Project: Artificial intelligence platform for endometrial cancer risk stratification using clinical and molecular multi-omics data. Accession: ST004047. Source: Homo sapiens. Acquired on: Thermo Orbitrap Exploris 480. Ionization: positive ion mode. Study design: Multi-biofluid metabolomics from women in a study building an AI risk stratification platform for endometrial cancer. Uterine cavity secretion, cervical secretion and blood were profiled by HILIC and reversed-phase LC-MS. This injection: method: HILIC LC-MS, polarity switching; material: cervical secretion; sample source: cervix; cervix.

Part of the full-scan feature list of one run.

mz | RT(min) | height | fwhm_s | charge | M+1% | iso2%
568.478 | 0.60 | 4.6e6 | 3 | - | - | -
291.243 | 0.60 | 4.2e6 | 3 | - | - | -
529.373 | 0.60 | 4.1e6 | 3 | - | - | -
483.352 | 0.60 | 4.1e6 | 3 | - | - | -
122.096 | 0.60 | 3.3e6 | 3 | - | - | -
526.431 | 0.61 | 7.6e7 | 3 | 1 | 31 | 5
442.337 | 0.61 | 6.9e7 | 3 | 1 | 24 | 5
412.327 | 0.61 | 4.7e7 | 3 | 1 | 19 | 3
512.415 | 0.61 | 3.9e7 | 3 | 1 | 31 | -
425.311 | 0.61 | 3.0e7 | 3 | 1 | 22 | -
395.300 | 0.61 | 1.3e7 | 3 | 1 | 19 | -
314.269 | 0.61 | 1.0e7 | 4 | 1 | 17 | -
640.536 | 0.61 | 9.1e6 | 3 | 1 | 31 | -
447.292 | 0.61 | 8.9e6 | 3 | - | - | -
276.232 | 0.61 | 7.8e6 | 9 | 1 | 17 | -
241.191 | 0.61 | 6.4e6 | 2 | - | - | -
509.405 | 0.61 | 6.2e6 | 3 | - | - | -
193.159 | 0.61 | 3.8e6 | 7 | - | - | -
385.274 | 0.61 | 3.6e6 | 5 | - | - | -
890.504 | 0.61 | 3.3e6 | 4 | 1 | 52 | -
547.361 | 0.61 | 3.2e6 | 3 | - | - | -
334.235 | 0.61 | 3.2e6 | 9 | - | - | -
367.269 | 0.62 | 1.5e8 | 3 | 1 | 21 | 3
384.295 | 0.62 | 6.3e7 | 3 | 1 | 21 | -
389.251 | 0.62 | 4.8e7 | 3 | 1 | 20 | -
584.473 | 0.62 | 2.2e7 | 3 | 1 | 37 | -
233.175 | 0.62 | 1.6e7 | 3 | 1 | 12 | -
498.400 | 0.62 | 1.3e7 | 3 | 1 | 27 | -
598.488 | 0.62 | 8.5e6 | 3 | 1 | 40 | -
405.225 | 0.62 | 7.0e6 | 3 | - | - | -
465.280 | 0.62 | 6.8e6 | 5 | 2 | 65 | -
435.394 | 0.62 | 6.7e6 | 5 | 1 | 32 | -
929.552 | 0.62 | 5.8e6 | 5 | 1 | 58 | -
170.118 | 0.62 | 4.8e6 | 5 | - | - | -
612.504 | 0.62 | 4.6e6 | 3 | - | - | -
327.201 | 0.62 | 4.0e6 | 4 | - | - | -
573.399 | 0.62 | 3.8e6 | 3 | - | - | -
611.355 | 0.62 | 3.6e6 | 3 | - | - | -
495.389 | 0.62 | 3.4e6 | 3 | - | - | -
470.368 | 0.62 | 3.2e6 | 4 | - | - | -
309.227 | 0.63 | 2.4e8 | 3 | 1 | 15 | 2
251.186 | 0.63 | 1.4e8 | 4 | 1 | 14 | -
331.209 | 0.63 | 9.5e7 | 4 | 1 | 17 | 3
273.168 | 0.63 | 9.0e7 | 3 | 1 | 13 | 2
570.457 | 0.63 | 7.1e7 | 3 | 1 | 35 | 7
484.384 | 0.63 | 4.6e7 | 3 | 1 | 29 | -
590.426 | 0.63 | 4.1e7 | 3 | 1 | 35 | 8
117.091 | 0.63 | 3.7e7 | 3 | 1 | 6 | -
175.133 | 0.63 | 3.0e7 | 3 | 1 | 11 | -
347.183 | 0.63 | 1.7e7 | 3 | 1 | 15 | -
684.562 | 0.63 | 1.0e7 | 3 | 1 | 41 | -
289.141 | 0.63 | 9.5e6 | 3 | - | - | -
354.285 | 0.63 | 7.5e6 | 3 | - | - | -
467.357 | 0.63 | 7.1e6 | 3 | - | - | -
326.254 | 0.63 | 7.0e6 | 3 | - | - | -
553.431 | 0.63 | 5.9e6 | 2 | 1 | 30 | -
591.387 | 0.63 | 5.1e6 | 3 | - | - | -
80.050 | 0.63 | 3.7e6 | 4 | - | - | -
456.353 | 0.65 | 6.0e7 | 3 | 1 | 23 | -
556.442 | 0.65 | 3.9e7 | 3 | 1 | 29 | -
628.499 | 0.65 | 2.2e7 | 3 | 1 | 33 | -
542.426 | 0.65 | 1.7e7 | 3 | 1 | 28 | -
439.326 | 0.65 | 1.0e7 | 3 | - | - | -
437.374 | 0.65 | 9.2e6 | 3 | - | - | -
642.515 | 0.65 | 8.5e6 | 3 | 1 | 38 | -
410.275 | 0.65 | 7.5e6 | 3 | - | - | -
339.289 | 0.65 | 6.8e6 | 5 | 1 | 21 | -
656.530 | 0.65 | 5.1e6 | 3 | - | - | -
316.321 | 0.66 | 6.8e7 | 3 | 1 | 22 | -
614.483 | 0.66 | 6.4e7 | 3 | 1 | 35 | 8
634.452 | 0.66 | 5.7e7 | 3 | 1 | 36 | -
528.410 | 0.66 | 5.5e7 | 3 | 1 | 26 | -
728.588 | 0.66 | 1.5e7 | 3 | 1 | 45 | -
133.065 | 0.66 | 1.3e7 | 4 | 1 | 10 | -
352.234 | 0.66 | 1.2e7 | 3 | 1 | 19 | -
337.274 | 0.66 | 7.8e6 | 5 | 1 | 20 | -
449.373 | 0.66 | 7.3e6 | 3 | 1 | 34 | 67
453.188 | 0.66 | 6.1e6 | 3 | 1 | 26 | -
276.181 | 0.66 | 6.1e6 | 3 | - | - | -
187.144 | 0.66 | 6.0e6 | 4 | - | - | -
239.198 | 0.66 | 4.9e6 | 4 | - | - | -
469.162 | 0.66 | 4.9e6 | 3 | - | - | -
279.123 | 0.66 | 4.8e6 | 5 | - | - | -
617.426 | 0.66 | 4.3e6 | 3 | - | - | -
363.213 | 0.66 | 3.9e6 | 3 | - | - | -
597.457 | 0.66 | 3.8e6 | 2 | - | - | -
105.070 | 0.66 | 3.6e6 | 12 | - | - | -
655.382 | 0.66 | 3.6e6 | 3 | - | - | -
635.413 | 0.66 | 3.5e6 | 3 | - | - | -
514.394 | 0.66 | 3.2e6 | 3 | - | - | -
500.379 | 0.67 | 6.6e7 | 3 | 1 | 25 | -
298.274 | 0.67 | 4.4e7 | 3 | 1 | 21 | -
600.468 | 0.67 | 3.4e7 | 3 | 1 | 37 | -
297.133 | 0.67 | 2.1e7 | 4 | 1 | 17 | -
586.452 | 0.67 | 1.5e7 | 3 | 1 | 31 | -
338.266 | 0.67 | 1.2e7 | 3 | - | - | -
316.285 | 0.67 | 1.1e7 | 3 | - | - | -
686.541 | 0.67 | 9.7e6 | 3 | 1 | 36 | -
431.206 | 0.67 | 9.1e6 | 4 | 1 | 27 | -
374.215 | 0.67 | 8.3e6 | 3 | - | - | -
